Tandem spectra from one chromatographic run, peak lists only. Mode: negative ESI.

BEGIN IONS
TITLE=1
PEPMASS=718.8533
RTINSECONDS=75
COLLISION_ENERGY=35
137.043 38
162.153 39
174.957 100
242.943 54
291.014 43
310.870 58
446.847 38
499.401 38
672.367 47
711.951 36
END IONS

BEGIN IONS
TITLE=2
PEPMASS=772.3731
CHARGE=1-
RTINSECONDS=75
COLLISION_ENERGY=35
100.933 100
115.920 72
158.975 98
284.895 54
325.805 58
397.283 55
462.288 63
486.947 60
505.462 52
726.477 79
END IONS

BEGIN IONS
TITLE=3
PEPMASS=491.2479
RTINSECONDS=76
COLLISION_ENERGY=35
96.983 7
100.933 100
115.920 56
158.975 73
236.261 7
287.068 7
331.266 11
343.984 7
404.704 7
END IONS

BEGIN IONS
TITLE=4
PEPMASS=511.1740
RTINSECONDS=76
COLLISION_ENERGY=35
102.956 38
112.985 19
119.156 15
170.131 14
238.930 22
300.165 16
315.061 28
333.072 100
384.188 16
465.170 37
END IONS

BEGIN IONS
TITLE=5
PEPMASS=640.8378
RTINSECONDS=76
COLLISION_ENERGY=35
164.927 88
226.925 85
251.016 90
275.886 86
286.139 100
291.296 80
414.499 99
418.314 90
END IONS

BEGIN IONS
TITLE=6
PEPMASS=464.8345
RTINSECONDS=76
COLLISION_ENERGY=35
69.036 16
85.920 18
260.872 100
260.968 24
328.859 33
396.848 29
403.102 19
420.938 19
END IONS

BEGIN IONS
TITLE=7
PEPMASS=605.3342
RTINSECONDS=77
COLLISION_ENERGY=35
100.933 90
112.985 23
115.920 45
152.027 22
158.975 100
352.135 22
382.860 22
END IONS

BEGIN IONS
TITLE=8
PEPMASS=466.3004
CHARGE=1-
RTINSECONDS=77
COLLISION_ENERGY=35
67.984 80
71.905 91
148.918 98
294.714 82
326.790 81
394.177 85
396.999 82
397.033 92
410.027 80
428.998 100
END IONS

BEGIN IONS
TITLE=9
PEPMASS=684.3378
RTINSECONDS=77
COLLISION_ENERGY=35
112.985 100
393.174 60
423.678 59
548.184 61
END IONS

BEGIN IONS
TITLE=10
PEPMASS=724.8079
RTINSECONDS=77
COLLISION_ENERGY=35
146.924 52
248.900 100
252.316 52
316.887 66
384.875 53
452.864 56
456.825 49
542.927 53
575.106 45
645.474 47
END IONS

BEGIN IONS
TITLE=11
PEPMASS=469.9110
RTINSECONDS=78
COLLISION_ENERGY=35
79.018 44
91.107 42
129.975 100
162.833 47
179.846 38
195.885 36
203.974 34
266.187 36
368.170 41
END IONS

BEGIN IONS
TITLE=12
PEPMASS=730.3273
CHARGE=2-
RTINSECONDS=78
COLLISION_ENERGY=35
147.301 50
147.310 98
147.319 39
158.975 48
173.402 82
173.411 92
552.336 82
594.380 72
684.432 100
1109.480 38
END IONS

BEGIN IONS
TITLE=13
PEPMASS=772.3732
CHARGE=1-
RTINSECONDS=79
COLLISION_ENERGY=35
115.920 40
158.975 100
182.011 30
192.064 28
264.763 27
279.944 31
324.850 30
346.830 30
419.982 31
535.606 37
END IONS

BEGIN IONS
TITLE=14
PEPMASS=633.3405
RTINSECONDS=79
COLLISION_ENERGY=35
88.838 11
119.514 9
125.570 11
157.453 9
173.407 100
175.296 9
250.341 10
266.218 8
416.625 11
514.428 11
END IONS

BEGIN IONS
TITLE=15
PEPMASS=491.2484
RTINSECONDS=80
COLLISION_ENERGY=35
81.900 8
100.933 100
115.920 44
158.975 62
219.239 9
227.186 10
313.664 9
331.266 12
356.792 8
445.352 12
END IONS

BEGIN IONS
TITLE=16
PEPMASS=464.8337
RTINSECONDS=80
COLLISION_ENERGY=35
167.930 27
192.929 25
260.872 100
270.072 23
320.394 28
364.437 25
373.000 26
417.360 22
END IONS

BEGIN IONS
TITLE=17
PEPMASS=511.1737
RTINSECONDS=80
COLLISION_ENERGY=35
102.956 72
112.985 21
238.931 35
306.916 20
333.072 100
374.844 24
405.448 21
465.169 95
END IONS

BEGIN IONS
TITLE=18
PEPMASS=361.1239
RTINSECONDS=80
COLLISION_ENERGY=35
61.988 100
99.048 8
161.199 7
230.970 7
282.208 7
END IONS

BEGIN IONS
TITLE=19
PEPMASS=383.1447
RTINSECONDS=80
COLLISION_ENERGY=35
84.009 100
223.275 54
249.111 56
266.949 52
END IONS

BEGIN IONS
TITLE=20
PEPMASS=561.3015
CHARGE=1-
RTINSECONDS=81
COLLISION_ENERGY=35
112.985 100
152.871 66
175.835 58
186.181 50
END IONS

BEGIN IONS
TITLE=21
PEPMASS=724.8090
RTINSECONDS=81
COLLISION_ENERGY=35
112.986 56
192.127 41
248.901 94
316.888 100
384.874 47
389.785 37
452.860 45
610.948 39
END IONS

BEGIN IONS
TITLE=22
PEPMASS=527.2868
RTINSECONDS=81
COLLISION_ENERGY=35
112.985 16
186.928 85
254.916 100
322.841 28
322.903 36
355.969 16
390.829 16
390.891 34
391.233 62
481.282 25
END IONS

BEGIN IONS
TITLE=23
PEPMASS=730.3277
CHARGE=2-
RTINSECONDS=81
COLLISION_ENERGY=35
158.975 18
171.552 11
173.408 100
233.998 12
308.381 11
552.335 16
559.200 13
594.377 16
684.430 24
700.066 12
END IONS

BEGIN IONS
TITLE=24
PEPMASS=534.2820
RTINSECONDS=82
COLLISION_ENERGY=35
84.980 66
110.842 67
112.985 66
357.193 68
374.270 77
424.153 66
468.521 65
470.208 76
498.306 100
END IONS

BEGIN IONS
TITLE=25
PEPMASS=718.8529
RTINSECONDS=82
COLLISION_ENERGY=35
167.948 48
174.956 100
223.160 45
309.285 45
353.675 51
358.440 51
515.884 52
534.165 45
648.311 45
END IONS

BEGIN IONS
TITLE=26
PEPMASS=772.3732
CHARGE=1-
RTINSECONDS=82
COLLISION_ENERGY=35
100.933 50
104.880 33
135.878 28
158.974 100
298.998 39
337.207 35
462.283 77
594.383 48
717.812 45
766.393 46
END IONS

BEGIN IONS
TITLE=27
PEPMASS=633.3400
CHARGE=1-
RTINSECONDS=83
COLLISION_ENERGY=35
91.036 73
112.985 86
119.084 94
166.931 82
311.951 89
423.401 100
613.909 94
END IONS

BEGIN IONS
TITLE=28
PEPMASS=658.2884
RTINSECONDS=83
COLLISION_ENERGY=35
158.975 4
225.918 4
267.968 4
313.274 4
375.238 15
399.724 4
462.285 15
480.296 100
488.286 4
612.392 60
END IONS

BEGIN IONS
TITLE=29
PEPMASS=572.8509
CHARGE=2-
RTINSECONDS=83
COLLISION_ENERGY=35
147.305 30
147.314 71
147.324 24
147.333 20
173.409 100
232.912 20
339.341 19
526.336 36
551.746 21
1052.029 20
END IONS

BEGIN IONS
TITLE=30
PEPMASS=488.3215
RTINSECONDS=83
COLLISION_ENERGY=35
138.893 90
181.129 83
337.153 84
354.979 83
372.285 80
379.453 81
385.854 77
465.158 85
472.271 100
474.898 88
END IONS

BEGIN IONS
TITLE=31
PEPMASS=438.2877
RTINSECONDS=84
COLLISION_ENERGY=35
116.977 100
161.836 77
267.105 84
366.263 84
408.223 83
END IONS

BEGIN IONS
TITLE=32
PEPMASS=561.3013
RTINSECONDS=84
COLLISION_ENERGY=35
90.880 83
138.075 100
180.067 95
269.839 95
END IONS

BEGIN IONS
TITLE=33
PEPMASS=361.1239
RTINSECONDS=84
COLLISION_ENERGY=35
61.988 100
68.979 8
139.033 8
248.818 9
END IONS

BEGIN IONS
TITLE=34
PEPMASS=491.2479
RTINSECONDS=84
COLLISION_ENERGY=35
71.936 9
100.933 100
108.056 9
115.920 45
158.975 95
243.063 8
297.315 10
331.267 10
426.080 10
445.350 12
END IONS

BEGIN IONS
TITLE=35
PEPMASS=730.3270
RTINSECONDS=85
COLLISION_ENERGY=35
158.976 40
197.073 38
230.191 33
336.312 33
337.864 33
371.945 34
462.288 86
465.976 35
552.337 76
684.435 100
END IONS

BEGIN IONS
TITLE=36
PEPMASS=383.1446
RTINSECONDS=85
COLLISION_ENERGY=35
84.009 100
85.051 59
166.131 55
177.113 76
189.209 55
197.157 59
211.943 65
246.884 64
249.252 56
278.302 65
END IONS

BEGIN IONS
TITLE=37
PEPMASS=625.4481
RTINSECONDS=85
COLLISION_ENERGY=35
96.960 16
128.042 20
221.154 77
236.104 100
293.174 81
294.198 19
315.061 37
447.158 35
450.998 21
579.255 31
END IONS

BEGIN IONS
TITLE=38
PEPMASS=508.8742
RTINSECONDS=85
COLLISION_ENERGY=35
70.868 17
83.152 18
99.422 16
101.720 17
173.404 100
173.413 25
174.955 35
222.375 16
304.912 46
312.218 16
END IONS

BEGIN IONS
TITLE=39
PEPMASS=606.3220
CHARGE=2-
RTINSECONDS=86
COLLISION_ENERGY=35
115.187 12
139.017 14
173.401 73
173.411 100
195.026 15
228.292 16
460.783 16
494.806 18
606.323 20
639.668 18
END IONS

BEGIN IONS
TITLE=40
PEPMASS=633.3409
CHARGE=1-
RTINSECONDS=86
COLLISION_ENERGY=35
102.965 67
113.991 67
117.980 68
150.867 64
173.814 64
228.877 65
293.855 64
301.237 100
473.742 76
545.020 68
END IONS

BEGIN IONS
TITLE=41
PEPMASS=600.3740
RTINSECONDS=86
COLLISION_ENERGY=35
143.012 58
146.820 65
191.946 58
196.939 67
309.729 55
554.368 100
END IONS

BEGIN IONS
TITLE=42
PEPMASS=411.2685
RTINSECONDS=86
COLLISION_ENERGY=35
69.053 79
94.083 97
124.008 93
129.985 100
138.927 88
153.811 99
155.115 93
251.037 89
266.877 88
END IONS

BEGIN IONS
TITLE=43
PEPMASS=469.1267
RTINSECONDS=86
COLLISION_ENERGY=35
90.927 22
93.077 24
107.133 22
112.905 29
181.235 29
183.075 29
315.062 40
333.072 100
423.122 93
END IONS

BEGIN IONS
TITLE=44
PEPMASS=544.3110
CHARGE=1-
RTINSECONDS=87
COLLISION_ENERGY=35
105.986 6
128.071 6
152.963 6
184.043 7
333.086 7
376.239 14
376.357 8
463.287 11
481.298 78
499.308 100
END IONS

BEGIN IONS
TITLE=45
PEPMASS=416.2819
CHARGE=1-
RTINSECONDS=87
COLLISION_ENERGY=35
79.928 30
84.008 100
104.106 28
183.115 29
200.059 29
206.790 37
251.716 30
END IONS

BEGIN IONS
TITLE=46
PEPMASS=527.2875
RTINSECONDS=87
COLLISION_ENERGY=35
123.120 9
186.929 19
205.084 10
254.916 41
391.233 100
481.283 47
END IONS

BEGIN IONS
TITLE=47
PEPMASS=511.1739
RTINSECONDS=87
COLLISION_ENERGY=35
112.985 8
139.120 8
225.998 13
228.014 12
315.061 22
318.703 8
328.079 8
333.072 100
345.196 8
465.168 68
END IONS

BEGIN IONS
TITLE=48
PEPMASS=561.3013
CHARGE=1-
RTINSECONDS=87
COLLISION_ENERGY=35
143.152 86
154.157 89
163.836 87
199.903 100
243.301 89
END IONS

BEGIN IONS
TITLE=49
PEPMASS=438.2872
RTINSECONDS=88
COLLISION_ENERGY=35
77.049 86
81.097 81
118.903 80
153.927 73
277.811 82
283.126 77
377.016 84
383.812 100
END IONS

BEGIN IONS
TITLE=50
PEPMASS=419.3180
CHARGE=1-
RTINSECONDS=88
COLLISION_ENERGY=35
89.024 65
225.999 19
244.009 100
278.769 13
288.238 12
292.163 13
358.095 12
361.083 14
376.106 47
411.449 13
END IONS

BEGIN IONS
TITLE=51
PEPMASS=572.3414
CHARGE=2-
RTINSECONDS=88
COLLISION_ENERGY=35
147.297 27
147.306 38
147.316 43
147.325 19
147.334 20
173.405 100
423.107 16
480.295 42
526.336 72
648.653 15
END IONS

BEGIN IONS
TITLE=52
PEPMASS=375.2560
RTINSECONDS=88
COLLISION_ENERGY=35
75.979 44
102.956 100
111.034 44
149.909 46
206.054 51
250.766 48
276.810 44
328.228 42
357.283 52
END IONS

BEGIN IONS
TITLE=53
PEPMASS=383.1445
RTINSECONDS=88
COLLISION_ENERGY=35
65.513 19
79.628 19
87.056 18
164.314 19
173.401 54
173.410 100
211.740 20
215.431 16
END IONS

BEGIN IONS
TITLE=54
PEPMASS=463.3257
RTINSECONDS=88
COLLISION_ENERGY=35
98.858 94
129.017 73
131.854 86
182.039 83
222.120 85
375.275 88
380.980 100
END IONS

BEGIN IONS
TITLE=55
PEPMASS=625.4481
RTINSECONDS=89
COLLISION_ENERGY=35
81.904 20
208.027 18
221.153 75
236.104 100
293.174 68
315.060 26
343.709 19
411.696 18
447.156 38
602.324 19
END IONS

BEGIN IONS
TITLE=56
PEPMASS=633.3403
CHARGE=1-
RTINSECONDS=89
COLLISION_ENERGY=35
131.918 98
149.109 100
271.893 93
277.969 92
END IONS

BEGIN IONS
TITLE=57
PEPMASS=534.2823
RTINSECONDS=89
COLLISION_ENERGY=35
85.019 71
131.967 78
136.985 73
172.029 67
208.162 71
331.357 85
393.313 100
402.687 75
519.258 77
END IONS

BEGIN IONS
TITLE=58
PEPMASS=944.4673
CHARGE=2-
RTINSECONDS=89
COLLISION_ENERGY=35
173.404 100
287.567 16
538.372 16
745.058 15
919.649 16
944.468 22
978.486 17
1096.965 16
1166.043 16
1187.699 18
END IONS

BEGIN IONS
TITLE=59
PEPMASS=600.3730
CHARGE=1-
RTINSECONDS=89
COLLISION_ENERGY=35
113.895 88
130.009 85
144.882 90
177.160 75
225.155 76
341.258 86
370.423 99
508.326 100
554.366 91
555.078 94
END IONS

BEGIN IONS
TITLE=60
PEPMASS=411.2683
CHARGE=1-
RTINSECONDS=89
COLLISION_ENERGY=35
65.057 85
65.989 86
117.102 100
252.948 86
376.321 95
END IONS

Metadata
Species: Homo sapiens
Instrument: Obitrap ID-X Tribrid
Method: HILIC, negative ESI, metabolomics
Material: tibial bone
Clinical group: deceased body donor
Time: 834 days post-mortem
Decomposition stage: Skeletonised
Project: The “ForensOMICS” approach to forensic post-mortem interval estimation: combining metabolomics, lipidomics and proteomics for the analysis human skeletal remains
